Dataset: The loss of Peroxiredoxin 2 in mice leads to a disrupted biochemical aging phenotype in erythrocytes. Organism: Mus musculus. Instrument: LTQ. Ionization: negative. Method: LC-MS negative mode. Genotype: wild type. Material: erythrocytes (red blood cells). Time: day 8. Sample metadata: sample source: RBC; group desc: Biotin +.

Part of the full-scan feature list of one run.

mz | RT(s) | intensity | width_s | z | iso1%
344.0 | 46 | 2.6e4 | 3 | - | -
130.2 | 46 | 1.8e4 | 3 | - | -
354.3 | 46 | 1.8e4 | 3 | - | -
152.7 | 47 | 1.4e4 | 3 | - | -
346.1 | 48 | 9.0e4 | 3 | 1 | 13
228.0 | 49 | 8.4e4 | 3 | - | -
113.1 | 50 | 2.1e4 | 3 | - | -
288.1 | 54 | 3.1e4 | 2 | 1 | 14
263.8 | 57 | 1.4e4 | 3 | 1 | 18
151.1 | 67 | 3.6e5 | 3 | 1 | 7
168.0 | 74 | 7.9e4 | 2 | 1 | 10
455.0 | 74 | 4.5e4 | 2 | 1 | 25
229.8 | 74 | 1.7e4 | 2 | 1 | 18
135.0 | 75 | 3.3e4 | 3 | - | -
661.8 | 80 | 6.6e5 | 2 | 1 | 24
218.1 | 84 | 3.4e4 | 2 | 1 | 15
133.2 | 85 | 7.7e5 | 2 | 1 | 8
194.8 | 85 | 3.9e4 | 2 | 1 | 10
178.9 | 85 | 2.4e4 | 2 | 1 | 13
138.1 | 92 | 4.4e4 | 1 | 1 | 13
435.0 | 108 | 5.1e4 | 2 | 1 | 23
240.1 | 113 | 1.8e4 | 2 | 1 | 21
172.2 | 113 | 5.4e5 | 2 | 1 | 10
122.9 | 113 | 1.3e5 | 256 | - | -
233.8 | 113 | 2.5e4 | 1 | 1 | 13
217.9 | 113 | 1.4e4 | 2 | - | -
345.0 | 113 | 1.3e4 | 2 | 1 | 22
171.4 | 114 | 4.9e4 | 1 | - | -
435.0 | 116 | 2.7e4 | 2 | 1 | 25
253.9 | 129 | 6.2e4 | 2 | - | -
208.1 | 129 | 1.9e6 | 2 | 1 | 13
417.1 | 129 | 1.9e5 | 2 | 1 | 36
416.4 | 129 | 1.2e5 | 2 | - | -
625.8 | 129 | 5.0e4 | 3 | 1 | 31
359.1 | 134 | 1.7e4 | 2 | 1 | 21
213.0 | 173 | 4.7e4 | 2 | 1 | 9
274.8 | 173 | 3.2e4 | 2 | 1 | 9
198.1 | 174 | 2.8e6 | 2 | 1 | 10
396.8 | 174 | 1.5e5 | 2 | 1 | 23
259.7 | 174 | 1.0e5 | 2 | 1 | 21
398.8 | 174 | 8.5e4 | 3 | 1 | 17
243.7 | 174 | 4.5e4 | 2 | 1 | 20
234.0 | 174 | 1.9e4 | 2 | 1 | 23
258.7 | 174 | 1.7e4 | 2 | - | -
245.9 | 174 | 1.7e4 | 2 | 1 | 12
258.9 | 174 | 1.9e4 | 3 | - | -
226.1 | 186 | 1.7e4 | 2 | - | -
305.6 | 188 | 1.9e4 | 2 | 1 | 13
242.1 | 188 | 4.2e5 | 2 | 1 | 14
244.0 | 188 | 4.0e5 | 2 | 1 | 10
486.6 | 188 | 3.3e4 | 2 | 1 | 30
303.6 | 188 | 1.8e4 | 2 | - | -
484.6 | 188 | 1.7e4 | 2 | 1 | 36
488.7 | 188 | 1.7e4 | 2 | 1 | 15
106.5 | 200 | 2.2e4 | 3 | - | -
143.1 | 221 | 2.5e4 | 3 | - | -
106.5 | 230 | 2.0e4 | 5 | - | -
150.1 | 238 | 1.3e4 | 2 | - | -
242.3 | 239 | 1.3e4 | 2 | 1 | 27
106.4 | 243 | 2.3e4 | 8 | - | -
158.3 | 244 | 3.4e6 | 2 | 1 | 9
204.1 | 244 | 2.1e4 | 3 | - | -
220.0 | 244 | 1.5e4 | 3 | 1 | 25
157.5 | 244 | 7.0e5 | 1 | - | -
156.4 | 244 | 4.8e4 | 3 | - | -
143.2 | 247 | 6.5e4 | 2 | 1 | 18
229.0 | 263 | 2.9e4 | 3 | 1 | 14
106.4 | 268 | 3.0e4 | 20 | - | -
157.2 | 277 | 8.5e4 | 2 | - | -
211.1 | 277 | 1.6e4 | 3 | - | -
293.1 | 280 | 2.5e5 | 2 | 1 | 19
106.2 | 281 | 1.9e4 | 4 | - | -
243.2 | 282 | 3.1e5 | 2 | 1 | 15
305.1 | 285 | 4.2e4 | 2 | 1 | 19
424.8 | 288 | 6.1e4 | 2 | 1 | 11
362.9 | 288 | 2.7e4 | 2 | - | -
311.1 | 289 | 2.4e4 | 2 | 1 | 33
299.2 | 291 | 2.4e4 | 2 | 1 | 21
313.2 | 292 | 6.7e4 | 2 | 1 | 20
190.3 | 296 | 6.4e6 | 2 | 1 | 10
189.5 | 296 | 1.4e6 | 2 | - | -
381.1 | 296 | 3.7e4 | 2 | 1 | 15
236.1 | 296 | 3.5e4 | 2 | 1 | 14
380.0 | 296 | 1.8e4 | 2 | - | -
251.9 | 296 | 1.7e4 | 2 | - | -
235.1 | 296 | 1.4e4 | 3 | - | -
188.6 | 296 | 1.9e5 | 2 | - | -
257.1 | 296 | 2.2e4 | 2 | 1 | 23
187.3 | 297 | 1.6e4 | 3 | - | -
171.2 | 298 | 5.8e4 | 2 | - | -
297.2 | 298 | 1.9e4 | 2 | 1 | 23
645.0 | 301 | 1.6e4 | 2 | 1 | 43
474.7 | 301 | 6.4e4 | 2 | 1 | 13
412.9 | 301 | 3.0e4 | 2 | 1 | 13
339.2 | 301 | 2.3e4 | 2 | 1 | 17
257.2 | 303 | 1.9e4 | 2 | 1 | 20
407.4 | 304 | 1.7e4 | 2 | - | -
211.2 | 304 | 1.7e4 | 2 | - | -
447.2 | 304 | 1.3e4 | 1 | 1 | 23
271.2 | 304 | 5.2e4 | 1 | 1 | 20
279.2 | 304 | 3.3e4 | 2 | 1 | 17
291.9 | 304 | 2.1e4 | 2 | - | -
339.2 | 305 | 7.0e4 | 2 | 1 | 30
269.2 | 306 | 2.1e4 | 3 | - | -
266.4 | 306 | 1.3e4 | 3 | - | -
377.8 | 306 | 4.0e4 | 2 | 1 | 18
331.1 | 306 | 2.7e4 | 2 | - | -
341.2 | 307 | 3.6e4 | 2 | 1 | 21
335.2 | 307 | 1.4e4 | 1 | - | -
277.1 | 307 | 3.1e5 | 2 | 1 | 20
338.7 | 307 | 1.3e5 | 2 | 1 | 19
338.1 | 307 | 2.8e4 | 2 | - | -
185.2 | 308 | 3.0e4 | 17 | - | -
194.1 | 308 | 2.9e4 | 2 | 1 | 18
149.2 | 308 | 2.8e4 | 3 | - | -
353.2 | 308 | 1.8e4 | 2 | 1 | 31
249.2 | 309 | 2.6e5 | 2 | 1 | 17
310.9 | 309 | 2.5e5 | 2 | 1 | 18
310.2 | 309 | 4.0e4 | 2 | - | -
742.2 | 309 | 3.3e4 | 2 | 1 | 50
362.8 | 310 | 1.7e4 | 3 | 1 | 32
367.3 | 311 | 7.3e4 | 3 | 1 | 21
726.2 | 311 | 3.1e4 | 3 | 1 | 34
266.4 | 311 | 1.9e4 | 2 | - | -
290.2 | 311 | 1.9e4 | 2 | - | -
402.1 | 312 | 2.5e4 | 2 | - | -
241.2 | 312 | 1.7e4 | 3 | - | -
222.3 | 313 | 3.4e4 | 1 | 1 | 20
463.7 | 313 | 1.5e4 | 3 | - | -
398.2 | 313 | 1.3e4 | 2 | - | -
381.3 | 313 | 3.2e5 | 2 | 1 | 25
199.2 | 313 | 4.3e5 | 2 | 1 | 12
330.6 | 314 | 3.0e4 | 4 | - | -
367.2 | 314 | 2.6e4 | 2 | - | -
322.8 | 314 | 2.8e4 | 2 | - | -
235.2 | 314 | 1.4e4 | 2 | 1 | 23
646.1 | 315 | 1.9e5 | 2 | 1 | 43
474.3 | 315 | 5.8e4 | 2 | 1 | 38
455.4 | 315 | 5.7e4 | 2 | - | -
632.1 | 315 | 3.6e4 | 2 | 1 | 44
315.4 | 315 | 1.6e4 | 2 | - | -
456.5 | 315 | 1.3e6 | 2 | 1 | 15
412.9 | 315 | 1.9e5 | 3 | 1 | 24
474.6 | 315 | 5.5e4 | 2 | 1 | 40
395.3 | 315 | 5.3e4 | 3 | 1 | 27
444.1 | 315 | 4.5e4 | 1 | - | -
412.2 | 315 | 3.9e4 | 2 | - | -
488.4 | 315 | 3.5e4 | 3 | 1 | 27
269.3 | 315 | 2.9e4 | 3 | 1 | 29
487.4 | 315 | 2.8e4 | 2 | - | -
473.0 | 315 | 2.4e4 | 3 | - | -
828.0 | 315 | 1.7e4 | 2 | - | -
443.1 | 315 | 1.5e4 | 2 | - | -
486.3 | 315 | 1.3e4 | 3 | - | -
453.3 | 315 | 1.3e4 | 3 | - | -
297.3 | 316 | 6.6e4 | 4 | - | -
418.8 | 316 | 3.3e4 | 3 | - | -
265.3 | 316 | 2.9e4 | 2 | 1 | 24
357.0 | 316 | 2.2e4 | 3 | - | -
175.1 | 316 | 1.9e4 | 7 | 1 | 22
397.3 | 316 | 1.8e4 | 3 | - | -
225.3 | 317 | 4.5e4 | 2 | - | -
250.4 | 317 | 2.9e4 | 3 | - | -
296.4 | 317 | 2.8e4 | 1 | - | -
295.3 | 317 | 1.8e4 | 5 | - | -
238.4 | 317 | 2.1e4 | 2 | - | -
339.5 | 317 | 1.7e4 | 4 | - | -
426.3 | 317 | 8.6e5 | 2 | - | -
857.6 | 317 | 3.2e4 | 3 | 1 | 45
430.4 | 317 | 1.6e4 | 5 | - | -
237.2 | 317 | 1.5e4 | 3 | - | -
253.4 | 317 | 1.4e4 | 5 | - | -
379.2 | 317 | 1.4e4 | 3 | - | -
213.2 | 318 | 4.4e7 | 2 | 1 | 13
426.9 | 318 | 3.6e6 | 2 | 1 | 26
425.8 | 318 | 5.2e5 | 2 | - | -
258.9 | 318 | 3.5e5 | 2 | 1 | 11
274.3 | 318 | 4.2e4 | 3 | - | -
273.3 | 318 | 3.5e4 | 3 | - | -
439.5 | 318 | 3.4e4 | 2 | 1 | 47
233.1 | 318 | 2.9e4 | 2 | - | -
328.4 | 318 | 2.8e4 | 2 | - | -
870.1 | 318 | 2.2e4 | 2 | - | -
531.6 | 318 | 2.2e4 | 2 | - | -
415.3 | 318 | 2.2e4 | 2 | - | -
512.7 | 318 | 2.2e4 | 2 | - | -
382.1 | 318 | 1.7e4 | 2 | - | -
767.6 | 318 | 1.7e4 | 2 | - | -
744.4 | 318 | 1.7e4 | 4 | 1 | 28
776.2 | 318 | 1.4e4 | 2 | 1 | 42
398.3 | 318 | 1.4e4 | 5 | - | -
449.3 | 318 | 1.3e4 | 2 | - | -
310.4 | 318 | 3.7e4 | 2 | - | -
272.7 | 318 | 2.0e4 | 4 | - | -
518.3 | 318 | 1.7e4 | 2 | - | -
267.2 | 318 | 1.4e4 | 3 | - | -
338.8 | 319 | 1.0e5 | 2 | - | -
299.3 | 319 | 9.9e4 | 2 | - | -
399.1 | 319 | 2.7e4 | 2 | 1 | 41
275.1 | 319 | 2.4e4 | 3 | - | -
547.8 | 319 | 2.0e4 | 2 | - | -
341.3 | 319 | 1.8e4 | 2 | - | -
385.1 | 319 | 1.3e5 | 2 | 1 | 23
409.3 | 319 | 6.2e4 | 3 | 1 | 27
359.2 | 319 | 3.7e4 | 2 | 1 | 22
372.7 | 319 | 6.1e4 | 2 | - | -
383.0 | 319 | 2.5e4 | 3 | - | -
233.2 | 319 | 1.9e4 | 2 | - | -
384.3 | 319 | 1.7e4 | 2 | - | -
504.6 | 319 | 1.5e4 | 1 | - | -
309.3 | 319 | 1.4e4 | 5 | - | -
311.2 | 320 | 1.4e5 | 2 | 1 | 19
429.4 | 320 | 4.2e4 | 5 | - | -
447.4 | 320 | 1.8e4 | 4 | - | -
507.4 | 321 | 1.5e5 | 2 | - | -
467.3 | 321 | 3.6e4 | 2 | - | -
239.3 | 321 | 3.1e4 | 3 | - | -
321.1 | 321 | 2.5e4 | 4 | - | -
421.2 | 321 | 1.8e4 | 2 | - | -
860.0 | 321 | 1.5e4 | 4 | - | -
423.4 | 321 | 1.5e4 | 4 | - | -
422.5 | 321 | 1.4e4 | 1 | - | -
254.4 | 321 | 2.1e7 | 2 | 1 | 14
253.6 | 321 | 7.8e6 | 2 | - | -
509.3 | 321 | 1.5e6 | 2 | 1 | 23
252.5 | 321 | 1.2e6 | 2 | - | -
508.3 | 321 | 9.0e5 | 2 | - | -
251.5 | 321 | 2.6e5 | 2 | - | -
506.4 | 321 | 1.3e5 | 2 | - | -
300.2 | 321 | 1.3e5 | 2 | - | -
468.1 | 321 | 7.2e4 | 2 | - | -
250.5 | 321 | 5.8e4 | 2 | - | -
505.8 | 321 | 3.6e4 | 2 | - | -
313.2 | 321 | 2.7e4 | 3 | - | -
249.5 | 321 | 2.5e4 | 2 | - | -
847.1 | 321 | 2.3e4 | 3 | - | -
298.5 | 321 | 1.7e4 | 3 | - | -
883.9 | 321 | 1.6e4 | 2 | - | -
371.2 | 321 | 1.5e4 | 4 | - | -
449.2 | 321 | 1.4e4 | 2 | 1 | 32
482.3 | 321 | 1.3e4 | 2 | - | -
395.0 | 321 | 1.3e4 | 2 | - | -
315.2 | 321 | 4.5e4 | 2 | - | -
480.7 | 321 | 2.7e4 | 2 | - | -
105.9 | 321 | 2.3e4 | 5 | - | -
321.3 | 321 | 1.8e4 | 2 | 1 | 34
481.5 | 321 | 1.8e4 | 2 | - | -
338.4 | 321 | 1.7e4 | 3 | - | -
504.9 | 321 | 1.6e4 | 2 | - | -
227.3 | 322 | 2.0e6 | 2 | 1 | 14
291.2 | 322 | 7.7e4 | 3 | - | -
352.7 | 322 | 5.6e4 | 3 | 1 | 26
483.0 | 322 | 3.5e4 | 2 | - | -
291.3 | 322 | 5.0e4 | 2 | - | -
248.3 | 322 | 1.8e4 | 2 | - | -
301.3 | 322 | 1.9e5 | 2 | 1 | 22
277.2 | 322 | 7.6e4 | 2 | 1 | 29
325.2 | 323 | 1.8e5 | 2 | 1 | 22
386.7 | 323 | 5.7e4 | 2 | 1 | 36
425.2 | 323 | 2.2e4 | 3 | - | -
568.3 | 323 | 2.9e4 | 1 | 1 | 29
293.3 | 323 | 2.6e4 | 3 | - | -
354.9 | 323 | 1.3e4 | 4 | - | -
544.2 | 324 | 7.3e4 | 2 | 1 | 32
398.9 | 324 | 2.1e4 | 3 | - | -
106.3 | 324 | 5.6e4 | 4 | - | -
429.4 | 324 | 3.4e4 | 6 | - | -
489.4 | 324 | 1.4e4 | 1 | - | -
270.4 | 325 | 5.3e4 | 2 | - | -
269.3 | 325 | 4.4e4 | 6 | - | -
366.8 | 325 | 4.2e4 | 2 | 1 | 28
271.3 | 325 | 3.4e4 | 2 | 1 | 23
135.1 | 325 | 2.1e4 | 15 | - | -
241.3 | 325 | 9.1e5 | 3 | 1 | 14
327.2 | 325 | 1.7e5 | 2 | 1 | 27
343.2 | 325 | 3.9e4 | 2 | 1 | 36
599.2 | 325 | 2.1e4 | 2 | 1 | 44
513.3 | 325 | 1.7e4 | 2 | 1 | 37
357.3 | 325 | 1.4e4 | 5 | - | -
437.4 | 325 | 1.3e4 | 5 | - | -
481.3 | 326 | 4.5e5 | 2 | 1 | 34
349.2 | 326 | 2.3e4 | 2 | - | -
252.5 | 326 | 1.6e4 | 8 | - | -
499.4 | 326 | 1.3e4 | 2 | - | -
303.3 | 326 | 1.2e6 | 2 | 1 | 22
279.3 | 326 | 1.1e6 | 2 | 1 | 17
339.3 | 326 | 9.2e4 | 2 | 1 | 29
394.2 | 326 | 4.3e4 | 2 | 1 | 36
400.7 | 326 | 2.5e4 | 2 | 1 | 34
607.1 | 326 | 1.7e4 | 2 | 1 | 30
330.6 | 327 | 5.2e4 | 3 | - | -
267.3 | 328 | 9.0e4 | 2 | 1 | 26
329.3 | 328 | 5.3e4 | 3 | - | -
446.4 | 328 | 4.8e4 | 15 | - | -
378.4 | 328 | 1.8e4 | 5 | - | -
646.5 | 328 | 1.7e4 | 7 | - | -
291.1 | 328 | 1.6e4 | 2 | - | -
359.4 | 328 | 1.4e4 | 3 | - | -
413.0 | 328 | 1.4e4 | 2 | - | -
286.5 | 329 | 1.2e6 | 1 | 1 | 17
489.3 | 329 | 3.6e5 | 2 | 1 | 27
285.6 | 329 | 3.3e5 | 2 | - | -
403.4 | 329 | 7.4e4 | 16 | - | -
284.5 | 329 | 6.6e4 | 2 | - | -
221.2 | 329 | 4.8e4 | 2 | 1 | 15
759.5 | 329 | 3.9e4 | 14 | - | -
229.2 | 329 | 3.8e4 | 2 | - | -
550.2 | 329 | 1.4e4 | 1 | - | -
305.3 | 329 | 9.5e4 | 2 | 1 | 24
542.1 | 329 | 2.3e4 | 2 | - | -
381.3 | 329 | 2.0e4 | 4 | - | -
522.2 | 329 | 1.5e4 | 2 | 1 | 32
105.5 | 329 | 1.5e4 | 4 | - | -
859.4 | 329 | 3.6e4 | 2 | - | -
858.4 | 329 | 2.8e4 | 2 | - | -
316.4 | 329 | 2.8e4 | 2 | - | -
845.2 | 329 | 1.9e4 | 2 | - | -
560.6 | 329 | 1.6e4 | 9 | 1 | 57
255.3 | 330 | 1.0e7 | 2 | 1 | 15
473.3 | 330 | 1.5e6 | 2 | 1 | 32
510.9 | 330 | 6.0e5 | 1 | 1 | 34
301.0 | 330 | 1.1e5 | 2 | 1 | 20
727.6 | 330 | 2.5e4 | 2 | - | -
606.9 | 330 | 1.9e4 | 2 | - | -
469.0 | 330 | 1.8e4 | 2 | - | -
534.6 | 330 | 2.6e5 | 2 | 1 | 33
422.9 | 330 | 2.1e4 | 4 | - | -
232.2 | 331 | 1.0e5 | 2 | 1 | 17
439.3 | 331 | 3.3e4 | 2 | - | -
760.6 | 331 | 2.4e4 | 11 | - | -
243.3 | 331 | 2.2e4 | 2 | - | -
858.0 | 331 | 3.3e4 | 10 | - | -
447.5 | 331 | 2.0e4 | 14 | 1 | 41
461.4 | 331 | 1.7e4 | 5 | 1 | 40
646.6 | 331 | 2.5e4 | 7 | - | -
562.7 | 331 | 1.9e4 | 1 | - | -
460.5 | 331 | 1.6e4 | 1 | - | -
459.4 | 331 | 1.4e4 | 7 | - | -
281.3 | 332 | 1.5e6 | 2 | 1 | 19
351.3 | 332 | 2.0e5 | 3 | 1 | 29
327.0 | 332 | 2.7e4 | 2 | 1 | 20
489.2 | 332 | 1.5e4 | 1 | - | -
808.4 | 332 | 1.0e5 | 7 | 1 | 53
297.4 | 332 | 5.1e4 | 3 | 1 | 24
359.3 | 332 | 2.5e4 | 2 | 1 | 32
875.6 | 332 | 2.4e4 | 9 | - | -
269.3 | 332 | 3.8e5 | 1 | 1 | 19
331.3 | 332 | 2.2e5 | 7 | 1 | 26
246.2 | 332 | 3.5e4 | 2 | 1 | 21
830.9 | 332 | 2.9e4 | 4 | - | -
347.4 | 332 | 2.5e4 | 16 | - | -
718.6 | 332 | 2.2e4 | 12 | - | -
847.4 | 332 | 1.8e4 | 5 | - | -
620.6 | 332 | 1.7e4 | 11 | - | -
835.3 | 332 | 1.5e4 | 5 | 1 | 30
299.4 | 333 | 1.9e4 | 4 | - | -
844.1 | 333 | 1.8e4 | 10 | 1 | 59
302.5 | 333 | 5.4e5 | 2 | 1 | 18
517.5 | 333 | 2.7e4 | 9 | 1 | 54
300.6 | 333 | 2.3e4 | 2 | - | -
248.2 | 334 | 2.3e5 | 1 | 1 | 21
832.5 | 334 | 8.8e4 | 7 | 1 | 68
559.5 | 334 | 2.3e4 | 15 | - | -
396.6 | 334 | 1.5e4 | 5 | - | -
647.6 | 334 | 1.4e4 | 9 | - | -
791.5 | 334 | 1.4e4 | 4 | - | -
445.4 | 334 | 1.2e5 | 15 | - | -
307.3 | 334 | 3.1e4 | 2 | 1 | 23
717.5 | 334 | 2.6e4 | 53 | - | -
205.2 | 335 | 5.1e5 | 2 | 1 | 17
831.7 | 335 | 1.3e5 | 9 | - | -
339.3 | 335 | 3.3e4 | 2 | - | -
819.2 | 335 | 2.5e4 | 7 | - | -
345.3 | 335 | 2.2e5 | 16 | 1 | 30
500.3 | 335 | 7.5e4 | 2 | 1 | 40
395.4 | 335 | 3.0e4 | 5 | - | -
876.6 | 335 | 1.4e4 | 9 | - | -
295.3 | 335 | 1.4e4 | 4 | - | -
845.3 | 335 | 1.3e4 | 3 | - | -
314.5 | 336 | 3.2e4 | 2 | - | -
860.1 | 336 | 3.2e4 | 10 | - | -
476.4 | 336 | 1.8e4 | 2 | - | -
818.1 | 336 | 4.7e4 | 6 | - | -
870.1 | 336 | 3.1e4 | 11 | 1 | 50
846.2 | 336 | 2.4e4 | 7 | - | -
666.6 | 336 | 1.4e4 | 6 | - | -
599.4 | 336 | 1.3e4 | 4 | - | -
883.9 | 337 | 5.0e4 | 5 | - | -
311.4 | 337 | 3.9e4 | 2 | 1 | 24
665.4 | 337 | 1.7e4 | 3 | - | -
407.3 | 337 | 1.6e4 | 6 | - | -
394.4 | 337 | 1.5e4 | 4 | - | -
886.1 | 337 | 1.4e4 | 5 | 1 | 66
171.2 | 337 | 2.6e4 | 7 | - | -
844.3 | 337 | 1.9e4 | 4 | - | -
650.4 | 337 | 1.7e4 | 2 | - | -
615.4 | 337 | 1.7e4 | 3 | - | -
720.6 | 337 | 1.7e4 | 2 | - | -
684.0 | 337 | 1.4e4 | 4 | - | -
502.2 | 337 | 1.3e4 | 3 | 1 | 44
